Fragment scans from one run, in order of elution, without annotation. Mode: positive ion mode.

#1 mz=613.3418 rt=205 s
strong (>30%): 613.340
weak (<5%): 336.983

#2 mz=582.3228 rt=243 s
strong (>30%): 582.325
weak (<5%): 579.816

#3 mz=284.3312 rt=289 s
strong (>30%): 284.331
medium (5-30%): 81.070 109.102 119.083 133.098 159.116 163.032 185.043 252.948

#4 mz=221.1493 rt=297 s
strong (>30%): 191.001 207.032 209.011
medium (5-30%): 73.040 163.030 169.033 176.981 188.125 197.124 210.017

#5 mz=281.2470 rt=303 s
strong (>30%): 79.053 84.960 95.086 97.102 109.101 119.084 121.099 123.080 149.021 150.023 201.047 219.055 279.229
medium (5-30%): 149.130

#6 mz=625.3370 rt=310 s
strong (>30%): 622.029
medium (5-30%): 540.006 623.031
weak (<5%): 393.970 415.974 455.986 475.994 477.988 541.007 558.017 625.336

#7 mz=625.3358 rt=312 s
strong (>30%): 622.029
medium (5-30%): 540.007 623.032
weak (<5%): 393.971 455.991 475.994 477.989 541.009 558.015 625.334

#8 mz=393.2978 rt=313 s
strong (>30%): 391.209
medium (5-30%): 393.298
weak (<5%): 123.082 149.018 173.008 212.146 303.183 333.206 381.176

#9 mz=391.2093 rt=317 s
strong (>30%): 391.209
weak (<5%): 84.959 156.996 212.141 221.149 242.148 281.173 285.095 303.180 340.114 363.170 381.183 389.240

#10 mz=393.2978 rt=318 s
strong (>30%): 391.209
medium (5-30%): 149.024 281.171 393.298
weak (<5%): 130.999 212.145 240.158 345.164 355.958 359.284 368.282 368.788 375.173 379.310 381.178

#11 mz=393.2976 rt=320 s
strong (>30%): 391.209 393.298
medium (5-30%): 131.004 149.025 221.144 226.973 281.170 303.179 331.214 359.282 368.794 379.307 381.181
weak (<5%): 157.103 212.145 242.154 359.195 363.173

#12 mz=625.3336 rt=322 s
strong (>30%): 622.029
medium (5-30%): 540.007 623.033 625.335
weak (<5%): 133.086 393.972 475.990 477.989 541.011 558.016

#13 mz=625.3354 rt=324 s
strong (>30%): 622.029
medium (5-30%): 477.990 540.006 623.032 625.336
weak (<5%): 89.059 124.080 133.085 393.971 455.989 475.993 541.009 558.017

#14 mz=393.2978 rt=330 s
strong (>30%): 391.207 393.299
medium (5-30%): 84.960 149.023 221.148 224.136 227.057 281.173 282.173 303.189 315.145 321.196 345.160 351.283 368.285 368.785 381.182 387.265

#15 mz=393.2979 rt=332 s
strong (>30%): 393.297
medium (5-30%): 149.022 152.989 203.019 212.144 221.151 222.147 242.144 281.171 285.171 345.159 350.273 359.279 368.284 368.786 379.315 381.182 391.208

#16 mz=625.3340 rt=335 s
strong (>30%): 622.028
medium (5-30%): 540.007 623.031 625.334
weak (<5%): 393.969 415.974 455.988 475.995 477.990 541.007 558.016

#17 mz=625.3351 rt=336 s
strong (>30%): 622.028
medium (5-30%): 540.006 623.032 625.334
weak (<5%): 393.970 455.989 475.993 477.991 541.008 558.016

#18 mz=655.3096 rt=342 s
strong (>30%): 607.322 613.296 614.302 655.312
medium (5-30%): 89.060 102.067 133.087 197.078 284.331 323.256 597.275 608.326 609.322 615.301 624.331 625.332
weak (<5%): 124.080 131.073

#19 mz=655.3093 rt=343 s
strong (>30%): 607.323 613.302 614.302 655.305
medium (5-30%): 89.058 133.088 177.112 197.077 284.330 285.331 331.146 405.190 597.310 608.330 615.305 624.328 625.333 640.317

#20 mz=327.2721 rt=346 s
strong (>30%): 77.005 95.016 109.101 117.037 121.016 121.030 325.197 327.273
medium (5-30%): 95.085 96.016 107.086 123.082 137.009 145.099 159.087 171.020 179.066 325.229

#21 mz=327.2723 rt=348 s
strong (>30%): 77.005 95.015 114.954 117.038 121.030 121.106 153.003 168.981 171.018 186.996 199.153 221.152 303.188 327.272
medium (5-30%): 169.019 321.199 325.167 325.209

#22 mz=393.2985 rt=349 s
strong (>30%): 393.297
medium (5-30%): 221.150 233.145 242.147 281.172 359.281 368.286 368.789 379.311 391.212
weak (<5%): 182.142 191.152 203.140 207.136 224.135 303.185 359.783 387.260

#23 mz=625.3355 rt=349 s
strong (>30%): 622.028 625.334
medium (5-30%): 540.007 623.031
weak (<5%): 393.970 433.219 455.989 475.991 477.990 558.019

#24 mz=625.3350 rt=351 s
strong (>30%): 622.029 625.334
medium (5-30%): 540.004 623.032
weak (<5%): 393.972 413.976 415.973 433.222 455.987 477.989 541.007 558.018

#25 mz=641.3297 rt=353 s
strong (>30%): 153.003 171.015 391.304 539.262 567.256 568.261 608.333 624.327 641.327
medium (5-30%): 137.007 155.018 197.077 373.201 432.210 569.260 609.332 623.318 639.320

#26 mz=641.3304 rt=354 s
strong (>30%): 171.014 329.172 432.211 567.257 568.265 608.333 624.322 641.326
medium (5-30%): 137.009 153.003 197.076 373.198 391.305 539.262 569.271 585.261 609.337 623.321

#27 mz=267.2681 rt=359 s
strong (>30%): 203.140 212.144 221.149
medium (5-30%): 83.085 95.086 97.102 100.973 116.968 134.980 152.989 176.122 185.012 185.128 186.221 194.134 198.130 203.022 222.150

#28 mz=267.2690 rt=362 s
strong (>30%): 212.145 221.149
medium (5-30%): 95.085 97.102 100.973 109.100 116.967 134.979 152.989 170.997 176.120 185.012 185.103 185.128 194.132 203.139 207.135 222.152

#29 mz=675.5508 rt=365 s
strong (>30%): 305.246 393.298
medium (5-30%): 133.086 306.250 394.302 395.308
weak (<5%): 89.060 210.112

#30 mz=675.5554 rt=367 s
strong (>30%): 305.246 393.296
medium (5-30%): 306.251 394.302 395.306
weak (<5%): 124.083 133.085 177.111 305.176 307.244 359.286 368.290 624.331 673.327

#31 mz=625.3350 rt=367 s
strong (>30%): 622.029 625.334
medium (5-30%): 477.991 540.006 569.271 597.339 598.343 623.031 623.318
weak (<5%): 393.969 455.988 475.992 541.012 558.018 570.276

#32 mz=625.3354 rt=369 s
strong (>30%): 622.028 625.334
medium (5-30%): 540.006 569.271 597.339 598.342 623.030 623.318
weak (<5%): 361.161 393.968 455.986 475.991 477.989 541.006 558.014 570.275 599.346

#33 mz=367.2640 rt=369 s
strong (>30%): 101.060 111.044 129.055 221.148 282.317 296.332
medium (5-30%): 114.952 116.071 132.965 212.147 214.986 283.322 297.331 317.201 339.220 359.248 365.189 367.267

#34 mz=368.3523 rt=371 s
strong (>30%): 368.352
medium (5-30%): 101.060 111.044 129.055 221.148 282.314 296.331 297.335
weak (<5%): 83.048 116.071 150.973 168.984 203.139 212.143 242.146 251.150 283.323 317.202

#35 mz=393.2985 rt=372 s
strong (>30%): 393.297
medium (5-30%): 221.150 233.141 281.172 359.282 359.783 368.285 368.785
weak (<5%): 191.147 203.138 212.144 224.137 242.147 350.279 360.279 369.285 379.313 391.208

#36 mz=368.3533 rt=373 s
strong (>30%): 368.352
medium (5-30%): 101.060 111.043 129.053 221.150 282.315 296.332 297.333 317.198
weak (<5%): 84.957 147.066 168.987 188.125 203.022 226.214 242.146 324.329 359.275

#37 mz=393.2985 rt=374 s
strong (>30%): 393.297
medium (5-30%): 221.150 242.146 281.173 359.279 359.782 368.287 368.786
weak (<5%): 185.126 212.144 224.134 233.140 251.150 341.272 350.777 369.285 387.264 391.209

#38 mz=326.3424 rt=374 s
strong (>30%): 326.341
medium (5-30%): 77.005 95.016 117.038 168.985
weak (<5%): 74.060 78.007 95.085 99.026 131.052 145.069 186.993 188.123 189.042 207.053 284.333 299.184 309.204

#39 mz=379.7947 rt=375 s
strong (>30%): 129.047 145.043 331.216 363.316
medium (5-30%): 111.040 113.015 203.026 221.148 313.204 314.209 323.148 341.175 347.281 355.210 359.189 359.239 364.327 377.196

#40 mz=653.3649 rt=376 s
strong (>30%): 653.366
medium (5-30%): 323.253 607.321 608.324
weak (<5%): 133.083 218.125 305.247 321.242 324.255 325.212 335.755 359.284 367.265 368.280 368.794 405.279 609.326 613.294

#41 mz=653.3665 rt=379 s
strong (>30%): 653.365
weak (<5%): 133.085 177.125 195.062 263.165 298.346 313.155 323.256 359.281 367.265 368.280 393.295 413.194 607.322 608.323 613.293

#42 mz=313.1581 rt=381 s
strong (>30%): 161.096 177.127 207.054
medium (5-30%): 100.992 145.017 162.100 163.027 163.075 178.131 181.037 189.043 204.091 225.064
weak (<5%): 119.001 213.095 275.095 293.107 311.119

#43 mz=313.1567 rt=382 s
strong (>30%): 161.096 177.127 207.054
medium (5-30%): 145.017 163.027 163.076 178.131 181.038 189.043 204.091 225.065 311.117
weak (<5%): 100.991 119.001 133.065 162.100 275.096 293.106

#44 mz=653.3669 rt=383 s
strong (>30%): 653.366
medium (5-30%): 177.127 195.061
weak (<5%): 178.130 196.065 263.164 264.167 313.155 413.190 414.193 607.323

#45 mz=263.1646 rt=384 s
strong (>30%): 161.096 177.127
medium (5-30%): 178.130
weak (<5%): 133.064 162.100

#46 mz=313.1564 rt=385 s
strong (>30%): 161.096 177.127 207.054
medium (5-30%): 100.991 145.017 163.028 163.075 178.131 181.038 189.043 204.090 225.064 311.116
weak (<5%): 119.001 133.065 162.100 208.057 293.107

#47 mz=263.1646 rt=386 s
strong (>30%): 161.096 177.127
medium (5-30%): 162.100 178.131
weak (<5%): 105.069 133.065

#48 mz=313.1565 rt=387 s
strong (>30%): 161.096 177.127 207.054
medium (5-30%): 145.017 162.099 163.028 163.075 178.130 181.039 189.043 204.090 225.064 311.116
weak (<5%): 100.991 119.001 133.066 208.057 293.106

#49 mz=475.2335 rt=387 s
strong (>30%): 121.065 177.127 207.101 313.155 407.174
medium (5-30%): 87.044 122.068 161.096 163.075 178.131 189.044 204.091 207.054 208.105 213.096 322.161 408.177
weak (<5%): 225.065

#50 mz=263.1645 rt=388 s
strong (>30%): 161.096 177.127
medium (5-30%): 162.099 178.131
weak (<5%): 105.070 133.064

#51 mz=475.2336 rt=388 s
strong (>30%): 121.065 177.128 207.101 313.156 407.174
medium (5-30%): 87.044 122.069 161.095 163.075 178.131 189.044 204.091 207.054 208.104 213.096 225.064 322.160 408.177

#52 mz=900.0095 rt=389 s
strong (>30%): 313.156 606.330 606.832 607.334
medium (5-30%): 177.127 313.658 314.159 322.161 322.663 407.175 607.835
weak (<5%): 204.091 608.332 608.831

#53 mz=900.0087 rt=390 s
strong (>30%): 313.156 313.658 606.330 606.832 607.334
medium (5-30%): 177.127 314.159 322.161 322.663 407.174 607.835
weak (<5%): 204.091 315.153 323.163 608.331 608.829

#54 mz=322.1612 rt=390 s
strong (>30%): 161.096 163.075 177.128 205.016
medium (5-30%): 116.963 160.989 164.079 178.131 179.001 189.042 195.063 207.054 223.025 313.153
weak (<5%): 121.064 162.100 191.080 297.124

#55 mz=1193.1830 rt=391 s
strong (>30%): 606.331 606.832 607.334
medium (5-30%): 313.156 322.162 607.835
weak (<5%): 314.159 608.332 609.338

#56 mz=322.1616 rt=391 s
strong (>30%): 161.097 163.075 177.128
medium (5-30%): 116.963 160.990 178.131 179.000 189.043 195.064 205.016 207.017 207.056 223.023 313.151 320.228
weak (<5%): 95.086 134.973 164.080

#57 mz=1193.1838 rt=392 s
strong (>30%): 606.330 606.832 607.333
medium (5-30%): 313.156 322.161 607.835
weak (<5%): 605.322 605.823 608.331 608.828 609.339

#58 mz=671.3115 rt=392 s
strong (>30%): 363.148 381.159 407.174 625.305 671.309
medium (5-30%): 177.127 189.043 207.054 298.346 311.114 364.150 382.162 393.300 408.178 608.332 609.336 610.342 626.305

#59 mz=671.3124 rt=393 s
strong (>30%): 363.149 381.158 407.174 608.330 625.303 671.308
medium (5-30%): 189.042 207.054 298.349 311.116 329.171 364.148 382.161 393.296 408.176 609.339 610.343 626.307

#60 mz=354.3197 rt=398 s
strong (>30%): 99.062 327.176
medium (5-30%): 61.013 69.070 75.026 77.006 83.086 85.048 95.017 97.047 111.061 113.077 117.073 123.117 131.089 147.083 185.153 313.293

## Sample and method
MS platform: maXis
Run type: blank
Keywords: mouse, enteric nervous system
